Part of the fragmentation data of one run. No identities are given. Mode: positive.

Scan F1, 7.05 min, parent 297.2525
Short (below 5%) at m/z 173.137	149.137	97.068.
Medium (5-25%) at m/z 155.148	109.105	107.089	135.121	93.074	169.164	121.105	215.030	251.246	67.059	127.115	83.089	133.107	123.120	153.133	170.134	139.116	145.106	197.020	151.152	279.239.
Tall (above 25% of base peak) at m/z 169.128	95.088	183.144	81.074.

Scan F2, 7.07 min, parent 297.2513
Short (below 5%) at m/z 107.088	69.074	170.168	67.057	123.121	149.137	151.151	105.036	79.057	127.079	83.088	127.115	261.228.
Medium (5-25%) at m/z 169.128	109.105	251.244	81.073	93.073	184.148	121.105	135.120	113.062	155.148	141.132	215.029.
Tall (above 25% of base peak) at m/z 183.143	95.089	169.164.

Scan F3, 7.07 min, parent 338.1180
Medium (5-25%) at m/z 335.199	123.118	95.082.
Tall (above 25% of base peak) at m/z 338.119	105.035	215.024	163.081.

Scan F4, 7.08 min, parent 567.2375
Short (below 5%) at m/z 563.883	177.118	233.082	565.349	149.101	348.122	451.243	495.272	247.211	165.097	407.214	446.204	166.094	121.068	564.383	291.244	564.424	135.083	251.136	144.080	209.124	261.233	363.193.
Medium (5-25%) at m/z 347.121	445.198	133.090	89.063.
Tall (above 25% of base peak) at m/z 567.239.

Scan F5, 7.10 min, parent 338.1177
Medium (5-25%) at m/z 169.163	121.105	197.021	95.089	335.202	215.025.
Tall (above 25% of base peak) at m/z 338.116	105.037	273.104.

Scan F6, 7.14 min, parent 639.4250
Short (below 5%) at m/z 133.089	89.063	177.116	636.383	261.229	341.219	407.218	637.400	636.466	637.455	247.210	337.115	121.068	155.105	243.127	85.105	147.083	144.078	637.892	365.140	188.106	210.126	427.122	135.084	636.890	343.230	371.222.
Tall (above 25% of base peak) at m/z 639.425.

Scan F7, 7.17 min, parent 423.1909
Short (below 5%) at m/z 180.994	372.223	105.036	152.999	324.336	162.983	107.088	411.218	335.204	199.008	89.065	375.194	416.228	339.222	357.187	354.212	207.054	233.079.
Medium (5-25%) at m/z 371.222	393.206	353.206	302.152	421.295.
Tall (above 25% of base peak) at m/z 423.191	301.150	420.293.

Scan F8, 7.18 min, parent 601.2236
Short (below 5%) at m/z 479.182	365.146	234.088	599.379	133.089	163.080	261.119	480.181	177.118	89.063	149.065	383.112	407.067	144.082	105.037	121.066	409.133	261.228	366.153.
Medium (5-25%) at m/z 381.107	233.085	382.109.
Tall (above 25% of base peak) at m/z 601.223.

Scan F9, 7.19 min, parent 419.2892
Short (below 5%) at m/z 293.143	301.145	393.214	353.208	215.031	259.094.
Medium (5-25%) at m/z 163.080	105.036	371.222.
Tall (above 25% of base peak) at m/z 419.289.

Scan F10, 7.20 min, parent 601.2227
Short (below 5%) at m/z 382.109	480.183	365.147	261.117	234.087	133.089	89.063	599.378	149.064	105.036	409.136	421.138	163.079	407.069	261.229	177.118	383.113	171.046	85.106	381.026.
Medium (5-25%) at m/z 381.105	233.085	479.181.
Tall (above 25% of base peak) at m/z 601.222.

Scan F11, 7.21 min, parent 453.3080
Short (below 5%) at m/z 215.027	428.282	205.052	144.082	177.117	429.286	321.133	87.050	277.100	71.090	166.093	240.117	371.221	207.057.
Medium (5-25%) at m/z 451.299	89.062	133.087	251.062.
Tall (above 25% of base peak) at m/z 453.308	450.803	450.300.

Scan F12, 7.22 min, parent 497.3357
Short (below 5%) at m/z 144.081	433.205	95.090	177.118	207.060	375.212	277.105	285.070	377.226	119.088	241.223	251.082	215.029	221.145	451.211	340.230	261.113	73.025	166.096.
Medium (5-25%) at m/z 494.327	494.827	495.327	133.090	89.062.
Tall (above 25% of base peak) at m/z 497.335.

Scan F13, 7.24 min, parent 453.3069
Short (below 5%) at m/z 85.102	321.130	428.798	296.205	451.803	177.060	451.228.
Medium (5-25%) at m/z 451.300	89.062	133.090	233.077	251.062	149.064	251.087	428.285	177.119	277.099	207.061.
Tall (above 25% of base peak) at m/z 453.307	450.300	450.801.

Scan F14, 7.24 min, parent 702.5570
Short (below 5%) at m/z 183.216	131.074	687.535	227.244.
Medium (5-25%) at m/z 85.104	686.531	407.069	315.296	221.144	503.319	134.093	117.095	127.152	178.118	271.271	113.135	87.048	125.136	99.120	111.120	337.117	265.171.
Tall (above 25% of base peak) at m/z 133.089	177.117	702.558	89.063	365.144	685.527.

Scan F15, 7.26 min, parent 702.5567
Short (below 5%) at m/z 183.216	699.433	337.115	175.101	265.172.
Medium (5-25%) at m/z 685.529	365.146	85.104	503.320	407.065	221.143	117.095	134.093	686.537	315.299	127.152	71.088	113.136	271.273	99.120	309.200	283.182	178.120	409.069.
Tall (above 25% of base peak) at m/z 133.089	702.558	177.117	89.063.

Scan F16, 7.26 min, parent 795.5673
Short (below 5%) at m/z 133.090	793.546	792.618	89.061.
Tall (above 25% of base peak) at m/z 795.568.

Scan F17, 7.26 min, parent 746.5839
Short (below 5%) at m/z 71.087	175.104.
Medium (5-25%) at m/z 221.144	730.567	315.300	113.136	547.347	85.105	271.272	131.072	134.091	87.048	353.225	99.120	227.239	183.215	127.151	743.466	117.095	161.123	309.194	111.121	265.172.
Tall (above 25% of base peak) at m/z 133.089	746.583	177.117	89.063	729.557.

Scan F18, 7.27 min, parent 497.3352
Short (below 5%) at m/z 415.197	433.207	495.329	333.197	177.117	340.224	495.825	251.093	277.102	289.167	261.117	313.221	249.124.
Medium (5-25%) at m/z 494.325	494.821	89.062	133.090.
Tall (above 25% of base peak) at m/z 497.334.

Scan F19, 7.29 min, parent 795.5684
Short (below 5%) at m/z 133.090	792.615.
Tall (above 25% of base peak) at m/z 795.567.

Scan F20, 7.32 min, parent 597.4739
Short (below 5%) at m/z 371.236	415.267	263.002	594.411	289.195	117.096	163.081	384.262	479.178	318.213	553.449	595.877.
Medium (5-25%) at m/z 595.398	85.105	71.088	90.067	407.071	111.118	134.092	127.152	113.136	87.046	169.201	221.145	99.119.
Tall (above 25% of base peak) at m/z 133.089	89.063	177.117.

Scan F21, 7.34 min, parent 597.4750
Short (below 5%) at m/z 117.094	183.213	594.405	149.064	134.093	169.200	595.866	283.161	127.151	315.296	87.046	381.104	277.099	97.105	69.074	597.470.
Medium (5-25%) at m/z 85.105	407.066	595.399	71.088	99.119	221.142	111.121	415.266	311.269.
Tall (above 25% of base peak) at m/z 133.090	89.063	177.117.

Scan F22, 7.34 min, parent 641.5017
Short (below 5%) at m/z 459.293	265.177	638.428	227.243	389.270	315.294	639.915	111.120	113.135	147.083	283.182	597.460	607.363	575.432	149.063	125.133	340.231.
Medium (5-25%) at m/z 117.094	85.103	183.216	639.430	221.142	71.089	592.398	134.093.
Tall (above 25% of base peak) at m/z 133.089	89.062	177.117.

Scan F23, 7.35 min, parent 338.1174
Medium (5-25%) at m/z 303.117	249.117	189.050	161.071	208.063	215.028	225.073	139.055.
Tall (above 25% of base peak) at m/z 251.086	207.059	318.212	277.103	338.119	233.074	181.042	227.108	321.130	205.095	183.086	163.031.

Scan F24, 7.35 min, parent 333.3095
Short (below 5%) at m/z 85.104	331.224	197.020.
Medium (5-25%) at m/z 215.029	89.064	150.069	106.041	71.088	151.100.
Tall (above 25% of base peak) at m/z 149.063	105.037.

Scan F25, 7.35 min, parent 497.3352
Short (below 5%) at m/z 251.087	144.082	495.831	333.186	277.103	207.055	289.175	197.015	419.236	472.306	221.144	85.103	437.259	124.088	285.071	494.752	340.238.
Medium (5-25%) at m/z 494.324	494.826	89.063	133.090	495.328	177.118	459.309.
Tall (above 25% of base peak) at m/z 497.335.

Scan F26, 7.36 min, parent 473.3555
Short (below 5%) at m/z 133.090	89.064	251.085	144.080	450.301	471.343	177.115	277.104.
Tall (above 25% of base peak) at m/z 473.358.

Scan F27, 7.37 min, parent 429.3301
Short (below 5%) at m/z 251.088	133.091	406.267	89.063	277.101	406.770	407.066	426.373	207.057	233.077	427.364.
Tall (above 25% of base peak) at m/z 429.331.

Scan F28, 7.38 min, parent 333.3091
Medium (5-25%) at m/z 150.068	215.027	197.017	151.099	89.063	106.037.
Tall (above 25% of base peak) at m/z 149.064	105.037.

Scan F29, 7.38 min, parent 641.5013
Short (below 5%) at m/z 127.153	230.160	641.498	131.076.
Medium (5-25%) at m/z 85.104	183.215	639.428	459.298	638.422	117.092	639.401	406.272	149.066	365.147	113.135	221.143	87.047	111.122	71.089	337.107	638.897	99.119	315.303	251.083	592.391.
Tall (above 25% of base peak) at m/z 133.089	89.063	177.117.

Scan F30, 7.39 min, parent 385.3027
Short (below 5%) at m/z 207.058	277.104	189.047	362.240	321.125	233.075	205.098	362.746	181.045	145.021	225.068	105.039	163.033	365.155	278.109	293.156	89.062	161.068	196.089	123.122	249.119	252.090	139.055	296.204	85.106.
Medium (5-25%) at m/z 251.087.
Tall (above 25% of base peak) at m/z 385.303.

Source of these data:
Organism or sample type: Homo sapiens
Mass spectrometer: maXis
Preparation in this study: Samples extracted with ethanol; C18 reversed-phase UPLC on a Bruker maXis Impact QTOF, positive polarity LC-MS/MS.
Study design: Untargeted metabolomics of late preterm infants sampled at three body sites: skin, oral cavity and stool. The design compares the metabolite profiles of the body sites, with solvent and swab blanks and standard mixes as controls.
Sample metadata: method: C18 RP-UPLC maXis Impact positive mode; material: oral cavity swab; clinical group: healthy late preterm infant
